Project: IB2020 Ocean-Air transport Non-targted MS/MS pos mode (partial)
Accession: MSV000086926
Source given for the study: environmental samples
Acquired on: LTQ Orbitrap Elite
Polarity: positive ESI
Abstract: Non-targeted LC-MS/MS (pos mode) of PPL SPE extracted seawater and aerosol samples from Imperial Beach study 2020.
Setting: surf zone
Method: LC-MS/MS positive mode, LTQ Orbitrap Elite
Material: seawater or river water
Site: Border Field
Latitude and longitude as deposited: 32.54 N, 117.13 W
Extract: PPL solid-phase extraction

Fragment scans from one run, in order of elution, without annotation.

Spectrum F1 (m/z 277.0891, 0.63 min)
185.0413 (0.006)
262.1044 (0.035)
277.0892 (1.000)

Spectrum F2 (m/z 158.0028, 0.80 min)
97.0070 (0.152)
106.9914 (0.242)
125.0019 (1.000)
130.0075 (0.042)
135.0226 (0.032)
143.0122 (0.023)
148.0178 (0.044)
158.0021 (0.090)

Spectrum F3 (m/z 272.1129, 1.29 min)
154.0850 (0.025)
168.0645 (0.026)
172.0960 (0.078)
176.0700 (0.049)
178.0857 (0.163)
180.1013 (0.076)
192.1019 (0.027)
194.0802 (0.056)
198.1119 (0.043)
201.1227 (0.030)
204.0649 (0.065)
206.0803 (0.039)
208.0960 (0.168)
210.1113 (0.037)
218.0795 (0.030)
222.0752 (0.055)
224.0904 (0.053)
226.1065 (0.282)
236.0910 (0.154)
254.1008 (0.152)
254.1355 (0.030)
272.1098 (1.000)

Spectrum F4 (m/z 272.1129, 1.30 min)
154.0861 (0.026)
168.0649 (0.027)
172.0963 (0.086)
176.0700 (0.051)
178.0857 (0.156)
180.1014 (0.061)
192.1011 (0.034)
194.0803 (0.055)
198.0758 (0.028)
198.1120 (0.034)
204.0648 (0.060)
206.0802 (0.032)
208.0962 (0.180)
210.1110 (0.026)
218.0808 (0.035)
222.0749 (0.043)
224.0910 (0.044)
226.1066 (0.271)
236.0909 (0.180)
254.1007 (0.163)
254.1400 (0.030)
272.1099 (1.000)

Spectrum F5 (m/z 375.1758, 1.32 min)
111.0439 (0.013)
137.9135 (0.012)
158.0819 (0.013)
199.1160 (0.011)
244.1044 (0.021)
257.0603 (0.016)
259.1299 (0.026)
310.1147 (0.016)
315.1244 (0.018)
316.1260 (0.033)
329.1123 (0.032)
330.3594 (0.012)
331.1504 (0.107)
342.1418 (0.027)
347.1247 (0.031)
347.8103 (0.011)
357.0698 (0.020)
357.1079 (0.059)
357.1432 (0.024)
358.0960 (0.012)
360.1546 (0.046)
375.1776 (1.000)

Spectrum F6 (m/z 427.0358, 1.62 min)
203.0782 (0.022)
209.0912 (0.016)
212.0544 (0.022)
213.0865 (0.028)
216.0852 (0.014)
239.1021 (0.017)
241.1176 (0.035)
244.0812 (0.035)
253.1174 (0.029)
257.0763 (0.024)
269.1122 (0.667)
271.1278 (0.288)
283.1262 (0.030)
285.1063 (0.054)
299.1230 (0.102)
300.1305 (0.062)
332.1208 (0.022)
363.1149 (0.016)
409.1223 (0.023)
409.2311 (0.019)
412.0096 (0.017)
427.0343 (1.000)

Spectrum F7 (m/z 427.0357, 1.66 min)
203.0786 (0.018)
212.0547 (0.027)
213.0857 (0.026)
216.0854 (0.014)
237.0865 (0.018)
239.1020 (0.018)
241.1176 (0.030)
243.0965 (0.014)
244.0802 (0.040)
253.1171 (0.027)
257.0768 (0.023)
269.1122 (0.708)
271.1277 (0.281)
283.1277 (0.030)
285.1070 (0.047)
299.1225 (0.112)
300.1304 (0.047)
409.1205 (0.020)
409.2329 (0.014)
412.0100 (0.015)
427.0344 (1.000)

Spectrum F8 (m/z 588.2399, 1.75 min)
210.0759 (0.106)
221.0914 (0.057)
222.0754 (1.000)
224.0910 (0.936)
233.0913 (0.101)
235.1072 (0.111)
238.1066 (0.513)
242.1016 (0.068)
256.1167 (0.065)
261.0860 (0.057)
279.0956 (0.075)
281.1123 (0.072)
299.1224 (0.072)
347.1437 (0.569)
371.1204 (0.059)
403.1501 (0.059)
429.1501 (0.084)
460.1701 (0.080)
488.1634 (0.132)
520.1900 (0.341)
552.2151 (0.087)
588.2398 (0.081)

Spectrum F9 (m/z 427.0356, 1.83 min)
203.0791 (0.018)
212.0547 (0.032)
213.0865 (0.031)
237.0860 (0.015)
239.1018 (0.024)
240.1085 (0.015)
241.1178 (0.034)
243.0959 (0.018)
244.0806 (0.044)
253.1173 (0.024)
257.0750 (0.023)
269.1123 (0.703)
271.1279 (0.275)
283.1278 (0.025)
285.1072 (0.052)
299.1229 (0.114)
300.1307 (0.054)
332.1189 (0.016)
391.1087 (0.014)
409.1214 (0.023)
412.0125 (0.015)
427.0346 (1.000)

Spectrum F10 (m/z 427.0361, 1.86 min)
203.0794 (0.017)
212.0550 (0.036)
213.0867 (0.030)
216.0853 (0.017)
237.0878 (0.016)
239.1020 (0.024)
241.1177 (0.039)
243.0985 (0.015)
244.0803 (0.038)
253.1177 (0.027)
257.0767 (0.022)
269.1123 (0.722)
271.1279 (0.284)
283.1277 (0.033)
285.1070 (0.055)
299.1228 (0.109)
300.1307 (0.055)
381.1277 (0.017)
409.1199 (0.027)
409.1672 (0.020)
427.0346 (1.000)

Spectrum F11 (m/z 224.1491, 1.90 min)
97.0524 (0.187)
136.0760 (0.167)
150.0547 (0.194)
162.0550 (0.217)
164.0697 (0.449)
164.1064 (0.392)
174.0917 (0.162)
178.0850 (0.590)
178.1227 (0.203)
180.1017 (0.199)
188.1068 (0.274)
192.0652 (0.347)
192.1008 (0.318)
196.0606 (0.250)
196.0965 (0.361)
206.0442 (0.349)
206.0793 (1.000)
206.0972 (0.227)
206.1151 (0.713)
206.1543 (0.166)

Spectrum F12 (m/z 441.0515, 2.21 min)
217.0940 (0.025)
223.1075 (0.024)
226.0708 (0.036)
227.1019 (0.027)
240.0868 (0.018)
241.1175 (0.030)
251.1022 (0.020)
253.1176 (0.026)
254.1246 (0.018)
258.0965 (0.050)
267.1332 (0.030)
271.0919 (0.046)
283.1281 (0.785)
284.1315 (0.099)
285.1436 (0.370)
286.1471 (0.049)
297.1437 (0.033)
299.1228 (0.074)
313.1386 (0.131)
314.1452 (0.062)
426.0276 (0.022)
441.0505 (1.000)

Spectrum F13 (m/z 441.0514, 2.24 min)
217.0939 (0.023)
223.1068 (0.028)
226.0703 (0.034)
227.1014 (0.029)
241.1173 (0.028)
251.1021 (0.022)
253.1173 (0.027)
255.1325 (0.019)
257.1120 (0.017)
258.0960 (0.045)
267.1328 (0.032)
271.0915 (0.042)
283.1278 (0.771)
284.1311 (0.110)
285.1433 (0.357)
286.1468 (0.047)
297.1431 (0.037)
299.1226 (0.066)
313.1382 (0.134)
314.1449 (0.061)
426.0274 (0.018)
441.0500 (1.000)

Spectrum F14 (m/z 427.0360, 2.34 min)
203.0788 (0.017)
212.0545 (0.025)
213.0867 (0.025)
237.0866 (0.018)
239.1012 (0.019)
241.1179 (0.037)
243.0988 (0.014)
244.0810 (0.050)
253.1179 (0.025)
257.0760 (0.033)
269.1126 (0.701)
271.1282 (0.288)
283.1287 (0.033)
285.1070 (0.064)
299.1232 (0.123)
300.1305 (0.058)
409.1157 (0.018)
409.1663 (0.019)
412.0115 (0.016)
427.0351 (1.000)

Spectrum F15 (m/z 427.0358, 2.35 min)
203.0784 (0.019)
212.0549 (0.026)
213.0857 (0.025)
237.0862 (0.021)
239.1017 (0.019)
241.1175 (0.035)
244.0807 (0.043)
253.1173 (0.027)
257.0760 (0.035)
269.1124 (0.695)
271.1280 (0.270)
283.1274 (0.033)
285.1068 (0.054)
299.1229 (0.132)
300.1303 (0.055)
332.1198 (0.016)
409.1666 (0.014)
427.0349 (1.000)

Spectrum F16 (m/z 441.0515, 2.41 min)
217.0939 (0.021)
223.1069 (0.026)
226.0710 (0.030)
227.1019 (0.030)
241.1179 (0.031)
251.1025 (0.021)
253.1171 (0.027)
255.1334 (0.017)
258.0965 (0.042)
265.1176 (0.017)
267.1337 (0.027)
271.0919 (0.043)
283.1281 (0.748)
284.1316 (0.039)
285.1436 (0.330)
286.1478 (0.024)
297.1432 (0.035)
299.1230 (0.065)
313.1386 (0.138)
314.1457 (0.041)
426.0276 (0.024)
441.0505 (1.000)

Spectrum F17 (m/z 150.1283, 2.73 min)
91.0537 (0.587)
119.0850 (0.895)
150.1272 (1.000)

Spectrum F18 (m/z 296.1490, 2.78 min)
74.0233 (0.013)
149.0957 (0.065)
160.0750 (0.014)
165.0906 (0.104)
169.0729 (0.012)
191.1061 (0.071)
192.1008 (0.037)
208.1327 (0.043)
218.1160 (0.012)
222.1116 (0.017)
223.1321 (0.043)
232.1326 (0.023)
238.1068 (0.103)
250.1098 (0.017)
250.1431 (0.250)
251.1467 (0.025)
254.1378 (0.035)
263.9507 (0.018)
264.1214 (0.013)
278.0999 (0.017)
278.1375 (0.029)
296.1503 (1.000)

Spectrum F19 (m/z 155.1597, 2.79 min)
91.0537 (0.156)
92.0600 (0.258)
95.0486 (0.015)
109.0643 (0.014)
121.0976 (0.708)
155.1585 (1.000)

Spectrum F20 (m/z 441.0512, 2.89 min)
217.0940 (0.022)
223.1071 (0.021)
226.0697 (0.032)
227.1029 (0.030)
241.1177 (0.030)
251.1014 (0.020)
253.1177 (0.026)
254.1249 (0.016)
257.1129 (0.019)
258.0961 (0.049)
265.1160 (0.017)
267.1334 (0.032)
271.0913 (0.060)
283.1278 (0.734)
285.1434 (0.388)
297.1431 (0.033)
299.1226 (0.083)
313.1381 (0.155)
314.1460 (0.049)
426.0269 (0.022)
441.0501 (1.000)

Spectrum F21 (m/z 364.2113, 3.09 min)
332.1818 (0.031)
364.2101 (1.000)

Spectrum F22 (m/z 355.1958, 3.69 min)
50.9234 (0.015)
78.0898 (0.018)
93.0077 (0.016)
142.8126 (0.017)
163.9536 (0.018)
209.9891 (0.020)
242.1743 (0.091)
253.8071 (0.018)
254.8338 (0.018)
285.7063 (0.019)
323.1671 (0.019)
337.1815 (0.022)
337.2184 (0.030)
355.1969 (1.000)

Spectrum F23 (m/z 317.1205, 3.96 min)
317.1208 (1.000)
317.1542 (0.150)

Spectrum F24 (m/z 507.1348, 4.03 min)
118.0495 (0.020)
199.1475 (0.133)
227.1422 (0.080)
244.1686 (0.126)
372.0804 (0.033)
507.1348 (1.000)

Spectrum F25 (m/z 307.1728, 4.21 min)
185.1360 (1.000)
186.1393 (0.085)
307.1724 (0.743)

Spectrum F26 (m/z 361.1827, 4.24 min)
361.1475 (1.000)
361.1777 (0.833)

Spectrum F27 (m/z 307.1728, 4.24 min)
185.1358 (1.000)
186.1391 (0.086)
307.1721 (0.825)

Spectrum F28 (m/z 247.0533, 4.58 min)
187.0742 (0.008)
187.1106 (0.010)
201.0896 (0.006)
201.1273 (0.005)
215.0825 (0.008)
219.0580 (0.007)
219.1181 (0.007)
227.0489 (0.014)
229.1230 (0.005)
241.0643 (0.009)
247.0531 (1.000)

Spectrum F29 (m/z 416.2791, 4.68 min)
138.1266 (0.042)
177.1506 (0.058)
178.1583 (0.045)
188.1426 (0.037)
190.1583 (0.223)
218.1889 (0.042)
246.2212 (0.037)
259.1314 (0.045)
274.2154 (0.444)
354.2778 (0.031)
370.2700 (0.041)
372.2873 (0.030)
380.2563 (0.117)
398.2675 (1.000)

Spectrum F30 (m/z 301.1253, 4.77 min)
135.0557 (0.012)
199.1115 (0.013)
213.0900 (0.018)
213.1270 (0.015)
227.0695 (0.011)
227.1059 (0.023)
238.2155 (0.025)
241.0834 (0.021)
241.1213 (0.036)
245.1149 (0.015)
255.0983 (0.020)
255.1358 (0.032)
256.2265 (0.343)
259.1291 (0.015)
269.1216 (0.014)
273.1152 (0.016)
273.1486 (0.014)
283.0997 (0.013)
283.1297 (0.026)
283.1665 (0.018)
283.2729 (0.016)
301.1243 (1.000)
